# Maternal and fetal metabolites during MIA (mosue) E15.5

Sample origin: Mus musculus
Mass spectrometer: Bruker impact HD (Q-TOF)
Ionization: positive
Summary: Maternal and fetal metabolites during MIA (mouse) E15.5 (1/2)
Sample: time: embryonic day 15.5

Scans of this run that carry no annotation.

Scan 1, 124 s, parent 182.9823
141.958 100
159.969 58
123.055 22
97.971 20
151.035 15
181.025 14
132.024 13
165.968 13
115.978 13
163.975 12
160.037 11
114.067 10
123.079 10
141.070 10

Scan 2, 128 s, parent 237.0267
195.018 100
98.972 49
177.006 37
193.977 30
174.968 29
158.990 25
219.026 22
116.983 22
129.989 21
176.983 12
150.966 12
158.005 12
153.001 11
132.942 11

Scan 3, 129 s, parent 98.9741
98.974 100
99.151 3

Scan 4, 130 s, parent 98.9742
98.974 100
99.052 5
98.512 4

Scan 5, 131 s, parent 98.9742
98.974 100
99.022 4
98.950 3
97.989 2
97.966 2

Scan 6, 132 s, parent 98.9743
98.974 100
99.027 4

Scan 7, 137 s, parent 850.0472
808.002 100
850.050 53
809.005 22
543.960 10
675.993 8
175.987 7
132.992 6
449.965 6
629.583 6
524.948 6
621.232 6
693.993 5
215.966 4
428.032 4

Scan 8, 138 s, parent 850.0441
808.000 100
809.001 13
807.909 8
471.957 7
675.975 7
299.924 6
543.961 5
728.216 5
583.987 4
788.777 4
256.964 4
175.987 4
469.256 4
563.978 4

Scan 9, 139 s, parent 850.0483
808.000 100
850.049 30
809.005 19
675.982 10
543.957 4
807.930 4
461.993 4
299.930 3
789.814 3
256.969 3
705.712 3
228.906 3
281.959 3
319.930 3

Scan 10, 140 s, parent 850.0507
807.998 100
850.049 38
809.009 21
675.982 18
563.970 12
451.958 11
639.801 8
808.263 7
299.924 7
320.923 7
738.740 6
543.958 6
583.972 6
658.422 6

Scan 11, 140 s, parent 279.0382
177.006 100
158.994 74
98.972 50
195.016 44
149.022 30
237.050 19
213.234 16
177.055 13
194.899 12
131.084 12
99.979 11
176.982 11
119.083 11
89.056 10

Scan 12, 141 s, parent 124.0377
124.038 100
78.032 13
80.048 9
107.068 4

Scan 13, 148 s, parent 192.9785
132.958 100
150.969 100
117.990 24
173.982 22
156.036 21
164.993 21
150.950 20
173.956 20
177.006 19
171.984 17
142.949 16
146.996 16
90.972 15
147.976 15

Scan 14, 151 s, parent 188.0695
188.069 100
146.058 24
98.974 20
116.988 18
166.046 13
170.056 13
100.969 10
172.082 9
129.932 9
142.975 8
168.967 8
159.966 8
135.002 8
129.052 7

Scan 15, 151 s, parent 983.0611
922.007 100
923.012 17
921.926 13
921.882 6
250.902 5
763.823 5
677.961 5
406.914 5
648.003 5
767.061 5
854.231 5
455.432 5
813.536 5
921.839 4

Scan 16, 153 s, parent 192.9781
132.954 100
174.970 82
192.979 31
156.962 29
133.979 15
183.078 15
164.987 13
166.100 13
133.010 12
98.974 12
114.950 12
153.051 12
158.999 11
151.991 11

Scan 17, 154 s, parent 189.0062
146.058 100
189.006 85
116.986 76
98.974 60
174.093 43
176.981 39
183.015 38
125.986 35
159.993 30
116.054 28
162.965 27
143.000 25
172.018 25
134.993 24

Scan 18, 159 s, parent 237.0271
195.014 100
98.973 76
158.993 62
177.006 54
116.984 21
196.021 19
214.109 18
191.068 16
160.009 15
201.150 14
144.979 13
176.976 12
128.894 12
200.043 11

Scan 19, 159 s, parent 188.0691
188.067 100
98.974 36
146.062 31
118.068 25
161.013 18
158.032 14
170.061 14
164.022 12
145.069 12
97.964 12
170.033 11
172.131 11
142.087 10
143.077 10

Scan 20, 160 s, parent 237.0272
98.974 100
158.994 71
195.019 65
177.006 57
237.027 17
116.984 14
89.058 11
220.020 11
154.116 9
133.957 9
134.995 9
190.048 9
201.030 9
221.116 9

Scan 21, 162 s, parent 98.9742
98.974 100
99.027 4
98.948 3

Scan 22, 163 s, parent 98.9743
98.974 100
96.978 3

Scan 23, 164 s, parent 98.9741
98.974 100
90.525 2

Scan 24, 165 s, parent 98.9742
98.973 100

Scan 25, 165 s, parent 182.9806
141.957 100
159.966 34
140.968 33
97.966 27
158.969 26
113.960 19
179.036 16
80.944 15
124.038 13
90.946 11
123.117 11
180.009 11
139.963 10
165.113 10

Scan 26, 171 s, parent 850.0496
807.999 100
850.045 36
809.003 18
620.274 11
543.958 6
810.009 5
524.966 5
268.913 5
752.880 4
675.973 4
247.941 4
388.993 4
317.930 4
207.098 4

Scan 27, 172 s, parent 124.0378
124.038 100
119.018 6
104.017 5
117.001 5
101.005 3
80.049 3
110.974 3

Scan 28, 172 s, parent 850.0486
807.999 100
850.056 28
809.023 20
808.988 10
299.926 7
676.995 7
810.002 7
543.964 7
604.970 6
655.973 6
695.984 6
343.004 5
401.324 5
317.984 5

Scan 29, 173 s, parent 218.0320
177.006 100
195.016 59
158.996 47
98.974 43
116.983 25
158.012 22
134.997 15
173.982 14
140.000 13
176.021 8
105.001 7
166.035 6
157.022 6
177.172 6

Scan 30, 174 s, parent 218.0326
177.005 100
98.973 72
195.009 59
116.986 52
158.995 36
195.033 36
132.953 27
134.994 25
180.990 25
156.980 23
211.990 22
201.019 19
200.022 17
201.110 15

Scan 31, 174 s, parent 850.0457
808.002 100
850.046 34
809.010 16
675.979 6
633.529 5
319.934 4
403.959 3
579.584 3
411.949 3
359.944 3
676.900 3
810.003 3
847.107 3
465.793 3

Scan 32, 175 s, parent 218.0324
98.974 100
177.006 86
195.015 63
158.996 41
116.985 24
191.992 14
193.013 10
199.060 10
128.985 9
173.985 9
132.957 9
134.945 8
195.968 8
193.968 8

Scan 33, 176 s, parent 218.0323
98.975 100
177.006 84
195.016 75
158.996 55
116.983 15
173.982 14
156.931 12
158.003 12
173.116 12
174.981 11
151.963 11
168.102 11
192.910 11
99.982 10

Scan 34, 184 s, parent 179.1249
179.126 100
119.048 73
91.050 35
158.011 30
168.067 22
157.959 21
145.007 19
95.973 16
116.985 15
149.106 15
139.994 13
98.972 12

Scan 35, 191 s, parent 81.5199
79.017 100
76.513 10

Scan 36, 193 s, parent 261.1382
261.139 100
158.995 92
98.972 58
177.006 47
195.017 30
158.014 27
219.032 18
218.041 16
157.083 13
243.113 12
130.052 12
237.022 12
86.095 11
237.970 11

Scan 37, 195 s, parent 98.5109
87.002 100
96.007 33

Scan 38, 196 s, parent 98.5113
87.005 100
96.007 71
86.005 54
82.993 25

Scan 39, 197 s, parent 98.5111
87.003 100
94.011 26
82.992 24
77.005 22
89.964 17
96.021 16

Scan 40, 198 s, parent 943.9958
943.988 100
178.836 10
526.867 10
684.751 10
941.499 9
279.040 8
794.373 8
536.394 7
442.491 7
507.512 7
761.038 7
767.964 7
341.163 6
716.763 6

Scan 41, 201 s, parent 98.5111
87.003 100
96.007 40
95.989 19
77.999 18
89.006 17

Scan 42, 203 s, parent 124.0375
124.038 100
113.962 12
80.051 3
81.069 2
107.070 2

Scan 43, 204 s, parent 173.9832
173.985 100
150.969 74
149.939 67
150.028 47
132.962 41
152.021 35
114.968 31
142.944 28
131.931 26
85.041 24
143.957 23
122.022 22
155.970 21
155.061 17

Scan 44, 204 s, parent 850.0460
808.000 100
850.052 31
675.983 24
808.994 11
319.932 8
810.029 6
237.076 6
583.964 6
846.898 6
590.530 6
693.994 5
360.991 5
470.957 5
563.965 5

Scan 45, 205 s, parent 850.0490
807.998 100
850.052 77
675.976 19
809.008 17
317.936 9
412.997 8
186.036 7
320.919 6
482.001 6
436.988 6
319.929 6
432.936 6
494.993 5
299.934 5

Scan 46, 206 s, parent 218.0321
195.017 100
98.974 53
177.010 46
116.982 22
174.985 22
192.979 18
129.021 16
193.979 16
130.986 16
158.994 16
172.947 15
212.956 15
185.117 14
155.976 13

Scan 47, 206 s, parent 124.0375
124.039 100
113.961 16
121.012 5
83.058 4
115.961 3
99.946 2
115.943 2

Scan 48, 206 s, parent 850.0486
808.003 100
850.042 28
808.997 19
675.986 17
807.901 7
292.017 7
443.266 6
245.935 6
248.911 6
639.887 6
169.058 5
271.929 5
429.202 5
238.968 5

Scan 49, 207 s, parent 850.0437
808.003 100
850.052 38
808.998 26
675.975 14
299.923 7
563.965 6
478.862 6
543.968 5
517.739 5
508.095 5
690.479 5
513.942 5
808.947 5
276.155 4

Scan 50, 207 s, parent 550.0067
526.984 100
526.522 29
498.488 28
527.977 25
531.504 24
527.507 23
528.994 22
538.499 21
133.967 21
519.498 19
526.463 19
344.972 18
480.010 18
423.431 16

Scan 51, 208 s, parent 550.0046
526.990 100
115.957 31
526.497 27
531.511 26
133.968 25
233.056 22
538.429 22
154.985 20
452.007 17
536.999 16
527.993 16
337.115 15
528.474 15
535.508 15

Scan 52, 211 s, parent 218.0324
98.975 100
177.002 49
195.021 44
158.996 41
140.000 27
116.985 21
117.995 21
132.960 21
182.106 21
126.971 19
179.006 18
134.984 18
200.925 17
198.965 16

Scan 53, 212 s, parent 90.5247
87.002 100
88.023 44
77.997 7
79.016 5
79.057 4

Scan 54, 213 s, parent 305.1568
305.153 100
159.034 13
225.997 11
153.057 10
266.995 10
175.026 9
262.988 9
290.054 9
173.971 8
284.059 8
174.992 8
86.096 8
245.084 8
178.139 7

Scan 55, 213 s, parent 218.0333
195.015 100
98.976 82
177.006 73
158.995 62
176.946 46
212.993 42
103.051 41
123.077 39
128.941 39
174.983 34
179.065 34
158.976 32
162.915 32
116.987 31

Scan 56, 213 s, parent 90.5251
87.002 100
88.023 24
79.017 22
78.000 19
89.015 15

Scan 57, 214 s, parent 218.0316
98.976 100
116.982 85
132.958 84
158.995 78
131.975 65
131.084 62
97.992 58
176.991 56
194.976 47
143.067 45
213.006 45
213.981 45
177.006 44
129.976 40

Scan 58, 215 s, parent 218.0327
195.019 100
116.983 50
98.975 46
158.996 40
163.024 38
182.109 38
177.007 35
176.986 32
134.959 31
173.985 31
205.010 28
204.046 26
87.041 24
141.006 20

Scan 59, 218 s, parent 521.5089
498.491 100
507.489 62
499.004 39
489.490 30
338.669 19
318.130 14
440.841 14
368.450 13
487.820 12
253.091 11
404.498 11
509.743 11
451.511 11
248.977 10

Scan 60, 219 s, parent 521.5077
498.490 100
507.502 57
519.011 13
498.987 11
453.953 11
498.403 10
489.993 10
507.310 10
498.720 9
433.890 9
453.036 8
342.917 8
424.145 8
304.096 7

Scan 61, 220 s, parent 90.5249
87.003 100
88.022 50
77.999 35
79.018 21
82.993 12
88.003 8
89.012 8

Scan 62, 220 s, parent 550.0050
526.997 100
526.507 52
519.507 37
531.500 29
532.004 26
540.500 23
517.973 19
527.499 19
439.510 17
528.180 17
386.187 15
115.956 14
404.850 14
510.136 14

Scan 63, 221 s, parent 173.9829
150.967 100
131.927 49
111.981 44
162.044 37
150.995 35
161.116 35
147.044 32
157.127 32
90.901 28
149.940 25
133.003 24
159.956 24
152.989 22
132.956 21

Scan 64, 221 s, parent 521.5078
498.494 100
507.498 57
489.486 15
395.987 10
498.990 10
237.955 8
442.501 8
499.487 7
321.052 7
501.005 6
190.031 6
353.152 6
442.977 6
341.913 6

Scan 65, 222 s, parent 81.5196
79.018 100
78.894 28

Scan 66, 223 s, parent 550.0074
526.992 100
527.487 34
115.958 30
526.516 27
531.510 20
527.983 19
526.479 17
538.517 17
519.496 15
133.966 14
527.396 13
296.005 13
531.334 9
380.791 9

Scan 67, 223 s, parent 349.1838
83.913 100
248.105 97
135.078 76
212.001 74
339.050 74
98.976 71
157.123 71
261.982 66
303.107 66
305.041 66
325.876 66
238.019 63
254.967 61
271.898 61

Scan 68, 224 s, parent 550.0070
526.987 100
527.498 27
526.019 25
115.965 23
531.500 22
247.098 18
535.490 16
133.964 15
519.507 14
535.997 14
185.937 13
521.880 13
526.678 13
257.017 12

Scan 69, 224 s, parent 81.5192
79.017 100
76.514 28

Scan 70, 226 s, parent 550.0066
526.991 100
527.496 45
531.503 29
527.985 18
526.520 18
321.928 17
460.993 13
310.009 12
130.997 11
232.033 11
540.542 11
374.836 11
529.496 11
532.012 11

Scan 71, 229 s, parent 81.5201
79.017 100
75.008 15
79.972 7
79.055 4

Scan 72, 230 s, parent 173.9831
173.984 100
151.977 69
167.968 56
111.120 55
132.957 55
153.041 55
97.063 47
114.997 47
131.927 47
132.006 47
159.094 47
142.954 45
155.971 45
115.955 42

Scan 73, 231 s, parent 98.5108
87.003 100
96.007 27
77.995 18
91.933 14
88.001 14
82.008 12
76.999 9
95.008 5

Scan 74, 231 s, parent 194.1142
194.116 100
135.044 12
145.062 11
171.987 9
190.143 9
170.988 8
84.043 8
109.095 6
136.050 6
98.971 5
149.939 5

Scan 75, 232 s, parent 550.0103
526.993 100
115.958 50
526.512 33
532.003 24
519.497 18
113.963 16
527.993 15
226.923 14
527.487 14
133.964 12
390.868 12
519.996 12
162.089 11
351.072 11

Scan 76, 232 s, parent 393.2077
393.210 100
167.014 12
174.041 10
149.037 10
345.947 10
250.047 10
329.894 9
167.089 9
186.082 9
305.124 7
136.064 7
267.070 7
311.973 7
324.932 6

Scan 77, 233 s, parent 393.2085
393.208 100
194.917 9
307.074 9
316.955 8
167.025 8
263.050 8
189.020 7
331.178 7
288.923 7
353.239 7
356.108 7
375.135 7
260.939 6
317.830 6

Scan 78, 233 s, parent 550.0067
527.001 100
526.510 53
527.488 31
531.497 27
392.165 22
441.505 22
351.855 21
388.969 20
431.945 19
133.968 19
174.997 19
399.993 19
451.989 19
148.062 18

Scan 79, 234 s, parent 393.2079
393.208 100
216.097 14
162.965 12
289.979 11
143.115 10
349.006 10
167.023 9
243.034 9
329.659 9
186.055 9
245.115 9
284.117 9
294.152 9
306.070 8

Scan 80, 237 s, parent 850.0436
808.005 100
809.002 23
850.041 23
543.970 11
693.994 10
675.988 10
846.887 10
299.925 9
143.083 8
245.948 7
769.295 7
197.077 6
526.968 6
766.872 6

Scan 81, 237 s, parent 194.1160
194.119 100
153.978 16
135.041 13
177.032 12
176.943 10
112.005 9
89.056 8
140.000 7
98.972 7
150.934 7
152.959 7
167.067 7
133.040 6
135.096 6

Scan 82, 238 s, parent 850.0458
808.001 100
850.052 71
809.003 25
583.976 9
468.718 6
795.947 6
337.942 5
490.784 5
656.982 5
752.794 5
227.924 5
235.974 5
338.927 4
573.138 4

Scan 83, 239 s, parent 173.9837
131.928 100
155.969 66
151.934 62
149.937 60
132.964 55
142.951 49
150.956 36
146.023 34
88.017 30
120.970 28
131.975 27
113.984 25
149.980 25
132.927 24

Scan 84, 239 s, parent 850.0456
807.999 100
850.051 39
809.003 25
675.983 22
471.955 10
807.932 9
591.697 9
431.945 6
289.068 6
236.960 5
680.397 5
575.743 5
675.890 5
760.774 5

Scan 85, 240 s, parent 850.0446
807.999 100
850.046 44
675.977 21
809.013 11
655.980 8
847.889 6
695.984 6
339.933 6
543.954 6
656.966 6
774.782 6
808.937 5
145.962 5
511.257 5

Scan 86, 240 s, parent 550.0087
526.993 100
527.495 45
526.508 33
531.500 25
166.944 23
449.663 21
442.016 17
442.478 17
547.974 17
532.525 16
541.114 16
528.986 15
452.697 15
143.077 14

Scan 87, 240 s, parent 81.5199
79.017 100
76.512 18
75.009 4

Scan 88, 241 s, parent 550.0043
526.995 100
527.497 40
527.993 37
538.502 30
519.504 25
531.502 23
115.958 20
229.918 20
526.511 18
547.919 18
310.872 17
527.442 16
212.909 14
214.949 14

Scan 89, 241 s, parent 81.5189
79.019 100
76.513 26

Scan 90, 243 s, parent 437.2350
437.237 100
257.836 15
196.904 12
208.020 10
356.946 10
410.711 10
355.099 9
247.008 9
258.974 9
326.122 8
194.960 8
394.994 8
419.304 8
299.064 8

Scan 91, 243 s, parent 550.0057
526.990 100
531.504 35
527.493 28
527.999 26
526.504 21
525.998 19
427.037 18
547.279 15
513.987 13
343.199 12
272.957 12
133.970 12
392.140 12
339.930 11
